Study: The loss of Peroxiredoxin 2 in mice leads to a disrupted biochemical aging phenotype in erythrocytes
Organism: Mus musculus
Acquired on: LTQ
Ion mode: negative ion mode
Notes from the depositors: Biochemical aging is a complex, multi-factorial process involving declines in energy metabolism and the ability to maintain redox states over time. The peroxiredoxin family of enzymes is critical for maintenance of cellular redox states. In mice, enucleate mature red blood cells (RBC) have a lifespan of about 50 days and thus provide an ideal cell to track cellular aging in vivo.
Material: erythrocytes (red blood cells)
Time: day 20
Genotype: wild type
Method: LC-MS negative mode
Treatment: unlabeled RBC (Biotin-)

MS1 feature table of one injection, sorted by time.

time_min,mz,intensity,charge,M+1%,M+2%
5.99,258.4,3.5e3,-,-,-
5.99,140.4,3.1e3,-,-,-
5.99,679.2,2.7e3,-,-,-
6.00,863.1,1.2e4,-,-,-
6.00,634.7,1.2e4,-,-,-
6.00,485.8,1.0e4,-,-,-
6.00,866.1,1.0e4,-,-,-
6.00,400.8,9.4e3,-,-,-
6.00,855.7,7.9e3,-,-,-
6.00,877.8,6.3e3,-,-,-
6.00,611.3,4.5e3,-,-,-
6.00,426.4,4.1e3,-,-,-
6.00,399.6,4.0e3,-,-,-
6.00,520.2,3.7e3,-,-,-
6.00,424.6,3.7e3,-,-,-
6.00,202.2,3.4e3,-,-,-
6.00,294.3,3.4e3,-,-,-
6.00,851.2,2.7e3,-,-,-
6.01,207.2,6.4e3,-,-,-
6.01,812.5,4.2e3,-,-,-
6.01,455.3,3.9e3,-,-,-
6.01,530.2,3.3e3,-,-,-
6.01,591.5,3.1e3,-,-,-
6.02,788.7,1.1e4,-,-,-
6.02,353.3,8.8e3,-,-,-
6.02,723.2,7.3e3,-,-,-
6.02,174.2,6.8e3,-,-,-
6.02,356.5,5.7e3,-,-,-
6.02,195.2,5.3e3,-,-,-
6.02,309.3,5.2e3,-,-,-
6.02,538.7,5.0e3,-,-,-
6.02,118.2,4.7e3,-,-,-
6.02,226.2,4.2e3,-,-,-
6.02,714.7,3.7e3,-,-,-
6.02,913.7,2.5e3,-,-,-
6.02,641.9,2.4e3,-,-,-
6.02,387.6,1.7e3,-,-,-
6.02,719.6,1.2e4,-,-,-
6.02,869.8,6.6e3,-,-,-
6.02,372.4,6.5e3,-,-,-
